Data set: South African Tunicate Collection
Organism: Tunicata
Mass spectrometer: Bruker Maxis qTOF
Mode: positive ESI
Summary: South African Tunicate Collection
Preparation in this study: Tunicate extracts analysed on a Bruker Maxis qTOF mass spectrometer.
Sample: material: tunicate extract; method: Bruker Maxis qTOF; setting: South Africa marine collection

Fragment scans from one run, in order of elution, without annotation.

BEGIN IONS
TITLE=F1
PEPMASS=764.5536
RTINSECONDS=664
184.074 100
764.554 73
762.549 35
760.578 10
761.585 8
623.504 8
125.001 8
185.075 7
500.401 6
265.155 5
762.852 5
345.219 5
361.218 5
700.468 5
705.540 5
522.035 4
593.380 4
249.160 4
END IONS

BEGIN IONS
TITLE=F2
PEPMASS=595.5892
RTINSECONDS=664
595.594 100
350.195 10
313.198 9
593.381 9
355.068 8
413.385 8
373.357 8
345.333 7
402.304 7
571.341 7
208.109 6
184.078 6
310.304 6
575.511 5
593.589 5
264.125 5
311.294 5
341.362 5
END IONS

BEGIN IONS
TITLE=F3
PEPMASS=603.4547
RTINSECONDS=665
603.457 100
225.075 18
600.424 15
490.307 14
463.314 14
601.429 11
519.363 10
493.280 10
601.552 9
173.089 8
545.378 8
592.240 8
113.066 8
187.104 7
235.167 7
517.367 7
193.116 7
243.084 7
END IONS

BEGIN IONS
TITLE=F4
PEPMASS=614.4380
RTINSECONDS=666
614.439 100
502.313 32
390.188 15
503.317 14
391.194 4
504.320 3
372.177 3
428.240 3
558.381 3
221.088 1
334.129 1
559.392 1
446.249 1
337.113 1
447.256 1
316.114 1
335.220 1
560.389 1
END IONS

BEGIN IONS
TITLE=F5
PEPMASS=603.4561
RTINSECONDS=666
603.459 100
601.464 23
601.397 10
600.418 10
360.170 9
600.313 8
412.314 7
217.124 7
207.072 6
156.082 6
225.079 5
545.392 5
END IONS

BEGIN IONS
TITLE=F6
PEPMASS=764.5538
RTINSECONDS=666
184.073 100
764.554 33
762.546 17
185.075 11
761.600 7
125.000 6
760.575 6
614.439 6
624.510 6
271.195 5
761.534 5
487.259 5
155.087 5
730.492 5
133.100 4
618.046 4
231.149 4
337.126 4
END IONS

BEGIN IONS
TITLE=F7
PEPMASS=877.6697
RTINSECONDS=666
877.671 100
874.575 13
184.074 12
873.569 10
875.595 9
874.700 8
604.920 8
117.096 7
309.276 7
539.260 6
624.396 6
283.266 6
296.211 6
357.986 6
519.365 6
303.178 6
606.420 5
283.995 5
END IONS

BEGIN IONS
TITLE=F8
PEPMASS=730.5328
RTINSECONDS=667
184.073 100
730.529 73
561.342 45
673.466 36
728.515 25
297.094 25
279.084 25
519.364 19
562.351 19
727.620 17
235.096 16
187.074 16
390.210 15
409.223 14
491.221 14
675.492 14
727.528 13
449.217 13
END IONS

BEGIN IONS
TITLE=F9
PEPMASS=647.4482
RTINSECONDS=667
647.449 100
535.324 15
536.325 5
423.198 5
337.108 4
424.201 4
405.193 4
517.313 3
518.322 2
537.336 2
293.071 1
645.492 1
562.052 1
311.076 1
331.200 1
536.382 1
171.069 1
415.304 1
END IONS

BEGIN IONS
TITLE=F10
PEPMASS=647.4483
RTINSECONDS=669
647.452 100
423.202 15
535.327 12
536.325 6
405.189 5
337.104 4
645.485 3
518.311 3
119.089 2
424.202 2
537.324 2
184.080 2
171.065 2
644.527 2
368.746 2
333.163 2
517.315 2
284.235 1
END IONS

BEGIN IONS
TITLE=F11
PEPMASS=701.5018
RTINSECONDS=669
701.505 100
459.320 20
589.386 20
184.072 13
460.317 12
528.334 11
274.142 10
320.155 10
376.192 8
699.508 7
302.141 7
431.270 7
125.003 7
303.145 6
590.388 6
487.314 5
117.036 5
257.106 5
END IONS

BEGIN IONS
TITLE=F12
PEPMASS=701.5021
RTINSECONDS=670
701.505 100
184.072 37
589.379 25
320.153 18
302.137 17
256.135 15
459.321 15
505.332 13
641.457 11
460.328 10
228.142 10
375.184 8
488.305 8
528.336 8
459.402 8
529.343 7
432.243 7
591.389 7
END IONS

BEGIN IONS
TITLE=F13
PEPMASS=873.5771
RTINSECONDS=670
873.575 100
309.280 57
813.562 34
814.562 22
815.569 19
310.285 18
184.075 16
679.452 14
321.181 12
390.190 12
367.187 11
344.185 10
354.217 10
714.520 10
508.371 10
97.098 9
305.977 9
405.320 9
END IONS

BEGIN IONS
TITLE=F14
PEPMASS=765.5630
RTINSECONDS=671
184.074 100
765.559 28
623.503 15
185.077 14
763.454 12
197.115 8
762.858 5
683.208 5
104.114 5
149.137 5
296.704 5
624.508 5
551.378 4
500.393 4
125.007 4
299.263 4
761.503 4
373.244 4
END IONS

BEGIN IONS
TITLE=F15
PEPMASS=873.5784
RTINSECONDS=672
309.279 100
873.571 72
184.073 56
813.567 21
815.537 19
310.280 18
814.570 16
812.518 16
507.304 16
193.117 14
298.320 13
405.242 13
356.153 13
473.222 13
802.513 13
817.600 13
871.603 13
871.685 13
END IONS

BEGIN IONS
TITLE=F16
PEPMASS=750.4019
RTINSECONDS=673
709.381 100
710.382 40
711.380 39
712.384 24
184.075 17
227.200 8
359.259 8
586.538 6
747.514 6
500.275 6
748.636 6
185.077 5
282.283 5
361.281 5
722.503 5
746.508 5
748.545 5
532.388 4
END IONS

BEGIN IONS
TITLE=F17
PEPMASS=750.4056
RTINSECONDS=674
709.380 100
711.381 50
710.386 44
712.385 24
713.388 6
184.073 6
693.348 5
359.261 5
586.537 4
145.099 3
694.354 3
714.392 3
748.521 3
722.518 3
227.204 2
747.500 2
653.314 2
655.302 2
END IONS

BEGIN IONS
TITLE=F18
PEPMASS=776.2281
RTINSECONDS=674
184.074 100
371.103 46
355.070 41
223.065 32
285.013 26
359.029 26
445.122 24
372.104 21
299.063 21
281.053 19
356.072 18
267.000 15
373.099 14
503.106 13
300.064 10
429.088 10
149.045 10
225.045 10
END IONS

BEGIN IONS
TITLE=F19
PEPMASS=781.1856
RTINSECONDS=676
184.075 100
781.189 82
355.071 8
357.069 7
185.076 7
372.106 7
224.066 6
373.099 6
359.030 5
356.072 5
285.012 5
337.105 5
223.063 5
299.068 4
430.093 4
447.115 4
341.024 4
446.124 4
END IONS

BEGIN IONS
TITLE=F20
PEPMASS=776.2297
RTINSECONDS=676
184.073 100
371.103 74
355.071 42
445.120 41
285.012 32
299.063 31
359.030 27
341.018 26
372.103 26
281.049 21
373.100 21
446.119 21
356.074 20
503.108 19
223.064 16
357.071 16
267.000 15
429.089 14
END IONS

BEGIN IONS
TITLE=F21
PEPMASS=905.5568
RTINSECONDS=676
902.597 100
905.557 92
903.597 71
349.129 38
388.173 23
842.578 21
367.137 20
303.123 16
406.190 16
901.590 14
321.133 14
285.112 14
351.140 13
423.198 13
350.125 12
370.170 12
845.543 11
331.117 11
END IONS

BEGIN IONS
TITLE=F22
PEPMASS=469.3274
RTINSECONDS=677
469.328 100
467.410 7
467.364 6
449.380 5
302.020 5
467.308 4
END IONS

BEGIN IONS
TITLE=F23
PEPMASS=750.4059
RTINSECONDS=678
709.382 100
711.381 48
710.384 35
712.383 16
693.349 3
713.385 3
695.351 2
694.352 2
END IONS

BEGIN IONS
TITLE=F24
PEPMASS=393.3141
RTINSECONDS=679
393.316 100
268.181 27
149.024 12
391.341 10
267.181 9
253.159 8
159.118 8
97.068 8
146.073 7
174.098 7
155.090 7
269.190 7
106.070 7
144.068 7
215.133 7
54.976 7
209.157 7
110.106 6
END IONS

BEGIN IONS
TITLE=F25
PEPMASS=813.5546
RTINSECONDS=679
813.557 100
644.419 40
756.532 39
362.165 37
305.101 27
702.422 26
287.087 26
625.385 25
755.523 25
738.509 25
305.148 24
184.072 23
753.536 23
361.158 23
642.421 21
237.117 20
344.158 20
754.524 20
END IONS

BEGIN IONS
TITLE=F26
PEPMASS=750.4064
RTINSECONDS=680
709.383 100
711.382 42
710.385 41
712.384 16
713.386 3
693.351 3
695.348 2
694.352 1
END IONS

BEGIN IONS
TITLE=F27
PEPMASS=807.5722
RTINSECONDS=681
184.074 100
807.565 29
803.547 15
185.078 13
805.548 12
146.984 11
311.112 11
309.273 10
195.131 9
215.913 9
217.116 8
489.312 8
122.096 8
296.852 8
593.411 8
392.160 7
305.144 6
547.413 6
END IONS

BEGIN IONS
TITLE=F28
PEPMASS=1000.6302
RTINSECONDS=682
1000.634 100
444.203 27
940.609 25
997.673 14
416.208 13
353.190 10
941.620 9
828.560 9
996.743 9
631.493 9
389.233 9
708.446 9
998.704 9
293.217 8
648.489 8
111.114 8
445.212 8
830.503 8
END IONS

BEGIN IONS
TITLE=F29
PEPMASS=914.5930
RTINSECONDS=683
914.594 100
418.191 17
854.566 17
855.579 15
372.187 12
419.196 11
389.252 10
400.176 9
360.181 9
326.180 9
388.245 8
795.541 8
354.163 8
857.579 8
382.170 7
336.158 7
532.287 7
548.322 7
END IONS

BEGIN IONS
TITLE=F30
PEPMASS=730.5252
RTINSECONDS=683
730.523 100
279.086 74
621.355 71
235.096 53
570.548 40
189.089 37
297.093 36
184.075 34
251.094 33
562.337 29
728.511 27
539.356 27
219.063 25
207.103 24
687.449 24
561.338 23
622.365 23
449.217 23
END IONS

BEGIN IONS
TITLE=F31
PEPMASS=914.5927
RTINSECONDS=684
914.595 100
854.570 19
332.189 13
418.185 12
378.192 11
360.180 9
372.175 9
911.650 9
401.178 8
400.173 7
855.577 7
856.593 7
219.098 6
419.194 6
742.439 6
336.163 5
592.129 5
404.189 5
END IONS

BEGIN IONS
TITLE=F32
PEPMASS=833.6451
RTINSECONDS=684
833.647 100
831.589 10
184.079 9
286.272 8
579.372 8
829.567 8
277.108 7
830.601 7
830.552 7
159.114 6
217.107 6
412.233 6
692.530 5
832.134 5
161.092 5
311.283 5
831.124 5
831.509 5
END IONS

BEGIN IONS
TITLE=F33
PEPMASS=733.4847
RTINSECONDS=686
733.487 100
279.088 21
673.465 14
561.342 11
730.522 9
674.465 8
621.362 8
297.099 8
731.527 7
261.078 4
233.082 4
449.217 4
251.094 4
207.102 4
235.098 4
622.369 3
205.084 3
562.341 3
END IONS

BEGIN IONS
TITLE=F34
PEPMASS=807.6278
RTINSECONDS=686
184.074 100
807.630 96
430.293 14
124.082 8
101.107 8
186.077 8
575.919 8
109.127 8
68.993 8
463.310 7
804.537 7
309.275 7
803.560 7
146.975 6
335.229 6
185.077 6
803.513 6
635.458 5
END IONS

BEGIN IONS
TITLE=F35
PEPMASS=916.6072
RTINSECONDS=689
916.612 100
914.595 46
360.183 20
856.591 16
378.191 13
400.175 12
332.188 12
858.610 10
321.131 9
857.586 8
744.460 7
912.636 7
854.569 7
330.171 6
382.168 6
270.190 6
184.075 6
860.571 6
END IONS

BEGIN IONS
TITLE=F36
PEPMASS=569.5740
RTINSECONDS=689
569.577 100
567.565 8
215.116 6
566.561 5
347.341 5
END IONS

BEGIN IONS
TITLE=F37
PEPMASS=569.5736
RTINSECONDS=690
569.577 100
305.122 8
137.133 8
530.160 7
567.593 5
333.330 5
END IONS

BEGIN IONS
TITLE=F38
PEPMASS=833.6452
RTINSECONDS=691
833.647 100
830.576 40
831.577 26
295.117 13
277.106 9
770.551 8
829.562 8
334.165 8
288.161 7
773.514 5
658.424 5
306.170 4
771.549 4
249.116 4
659.430 3
316.154 3
774.518 3
718.450 3
END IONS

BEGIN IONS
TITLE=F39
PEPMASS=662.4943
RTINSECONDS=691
662.496 100
420.311 18
550.377 16
336.178 11
551.382 9
555.394 8
553.389 7
421.315 7
659.470 6
660.497 6
337.159 6
449.302 6
660.445 6
448.304 5
584.047 5
438.245 5
225.036 4
495.263 4
END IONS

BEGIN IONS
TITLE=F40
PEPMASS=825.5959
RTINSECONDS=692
334.165 100
825.600 94
768.537 93
309.281 83
769.540 72
374.164 66
656.407 57
477.316 53
356.149 50
770.553 49
330.169 44
658.417 44
288.161 43
486.355 41
260.165 40
718.465 39
823.571 39
184.072 37
END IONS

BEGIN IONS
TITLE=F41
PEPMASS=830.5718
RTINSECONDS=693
830.574 100
828.560 46
295.117 21
334.166 18
770.551 16
309.278 15
277.106 12
768.540 12
658.426 10
352.181 10
306.171 9
771.556 8
710.533 7
335.167 7
316.151 7
656.417 7
773.507 6
769.544 6
END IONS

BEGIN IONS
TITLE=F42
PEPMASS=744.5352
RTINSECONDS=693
744.537 100
709.380 64
742.522 48
632.409 24
693.345 10
630.398 10
685.514 9
308.149 7
251.088 7
631.399 6
653.331 5
262.143 5
122.101 5
572.386 5
124.087 5
688.493 4
694.089 4
740.000 4
END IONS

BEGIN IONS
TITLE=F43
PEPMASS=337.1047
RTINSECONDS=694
337.105 100
293.179 6
335.301 6
107.082 5
335.137 5
144.135 5
335.173 5
335.348 3
END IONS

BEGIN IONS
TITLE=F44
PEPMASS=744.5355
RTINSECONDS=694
744.536 100
742.520 92
251.093 63
709.378 57
205.089 26
632.411 25
630.396 23
269.103 23
575.356 22
687.477 20
463.232 11
252.093 11
223.099 11
461.276 11
635.374 10
518.270 10
688.481 9
189.088 8
END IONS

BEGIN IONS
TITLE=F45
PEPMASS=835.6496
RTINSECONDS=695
833.644 100
831.578 17
835.650 16
832.583 13
833.544 12
277.107 6
295.116 6
335.168 4
773.518 3
334.172 3
752.569 3
296.122 3
771.558 3
232.099 3
576.357 3
772.556 3
259.084 2
337.126 2
END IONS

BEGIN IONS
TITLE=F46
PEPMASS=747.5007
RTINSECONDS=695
747.502 100
251.093 61
709.381 42
205.087 16
687.479 14
575.353 13
710.382 12
744.539 12
711.379 11
269.103 10
233.081 10
688.487 9
635.376 9
745.540 9
252.095 8
463.230 7
223.097 6
576.361 5
END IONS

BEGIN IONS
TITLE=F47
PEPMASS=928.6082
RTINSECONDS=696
928.608 100
326.177 42
390.190 31
868.610 21
868.573 21
344.188 19
372.183 13
869.597 11
408.200 10
587.338 9
451.265 8
924.588 8
345.144 8
346.202 8
675.481 8
647.442 7
696.440 7
438.310 7
END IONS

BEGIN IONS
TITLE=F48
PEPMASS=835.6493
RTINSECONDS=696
833.644 100
833.539 26
831.581 17
832.580 16
835.653 15
277.106 14
295.118 12
296.126 10
538.373 7
774.529 6
259.101 6
278.114 6
316.158 6
773.530 5
254.104 5
752.570 5
249.113 5
537.297 4
END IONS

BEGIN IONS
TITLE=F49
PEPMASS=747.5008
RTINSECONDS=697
747.503 100
251.093 42
269.103 17
709.380 15
744.536 12
687.480 11
745.542 10
205.087 9
575.356 9
233.082 7
635.374 7
710.384 6
252.095 6
463.230 5
688.487 4
576.359 4
711.382 4
223.098 3
END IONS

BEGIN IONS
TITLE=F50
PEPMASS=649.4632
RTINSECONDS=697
649.463 100
647.448 61
213.077 16
535.325 12
477.322 10
195.065 10
537.338 9
423.196 8
590.447 6
589.443 5
536.326 5
167.071 5
214.081 4
538.344 3
305.168 3
478.317 3
139.071 2
365.195 2
END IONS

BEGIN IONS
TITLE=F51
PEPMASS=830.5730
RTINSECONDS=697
830.573 100
828.557 22
277.108 14
770.549 12
334.165 11
295.120 10
658.428 9
827.602 7
259.096 6
270.147 6
645.480 5
771.558 5
249.115 5
352.173 5
661.458 4
718.431 4
296.120 4
598.429 4
END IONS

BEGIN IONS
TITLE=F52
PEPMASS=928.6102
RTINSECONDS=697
928.611 100
390.191 9
344.187 8
869.598 7
868.583 7
326.172 7
756.473 6
372.176 6
926.649 6
391.195 6
925.655 6
809.590 5
757.461 4
870.618 4
758.475 4
816.483 4
409.209 4
808.566 4
END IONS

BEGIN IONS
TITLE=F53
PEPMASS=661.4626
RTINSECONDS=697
661.465 100
658.497 13
549.339 12
659.471 11
437.220 11
477.317 11
535.374 9
575.384 9
383.151 8
550.343 8
233.087 8
562.396 7
507.331 7
603.478 7
269.104 6
490.309 6
551.341 6
658.433 5
END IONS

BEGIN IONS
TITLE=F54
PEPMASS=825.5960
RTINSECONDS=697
825.594 100
477.321 65
770.552 59
768.532 56
486.357 47
334.168 37
486.288 30
710.529 29
771.559 27
310.283 27
260.173 24
332.154 24
487.353 24
658.432 23
243.140 22
317.224 22
479.318 22
374.165 21
END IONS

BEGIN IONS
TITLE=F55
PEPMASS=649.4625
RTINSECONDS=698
649.464 100
647.449 71
535.326 22
213.077 17
537.337 14
195.068 10
477.319 9
589.444 7
423.199 6
305.172 6
214.079 6
536.327 5
365.191 5
424.208 5
363.184 5
211.059 5
121.065 5
590.447 4
END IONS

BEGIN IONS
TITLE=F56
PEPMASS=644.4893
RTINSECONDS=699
535.323 100
644.487 52
423.201 47
213.072 35
211.064 31
193.047 22
476.308 21
536.322 20
391.282 20
475.305 20
642.413 19
383.213 17
589.422 17
537.343 14
231.092 14
477.322 13
303.149 13
139.148 12
END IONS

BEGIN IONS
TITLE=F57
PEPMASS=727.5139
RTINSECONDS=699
727.515 100
293.173 62
251.093 58
250.143 46
269.105 44
337.105 34
381.229 32
685.432 30
686.436 28
294.138 27
378.268 26
252.095 25
207.136 24
553.374 24
575.437 22
554.402 20
206.160 19
223.160 19
END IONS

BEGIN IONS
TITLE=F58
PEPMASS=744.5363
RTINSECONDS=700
251.094 100
269.104 88
744.539 83
687.484 40
233.083 33
575.356 29
205.087 23
684.517 17
223.097 14
308.151 14
742.526 13
572.392 12
515.334 12
252.096 12
635.380 11
270.106 11
688.487 10
627.459 10
END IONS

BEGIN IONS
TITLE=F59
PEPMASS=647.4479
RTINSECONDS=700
647.450 100
535.325 11
211.061 9
423.200 6
587.432 4
213.078 4
536.327 4
363.174 4
475.304 4
405.187 4
477.320 3
537.342 3
193.052 3
364.188 3
424.198 3
311.078 3
476.304 3
195.062 3
END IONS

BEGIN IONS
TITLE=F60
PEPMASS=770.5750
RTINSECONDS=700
184.075 100
770.579 64
663.410 59
551.304 37
307.083 35
589.328 30
645.396 30
511.280 29
185.086 27
507.556 27
707.917 27
662.927 26
768.676 26
233.087 25
337.198 23
768.591 23
439.164 22
392.284 21
END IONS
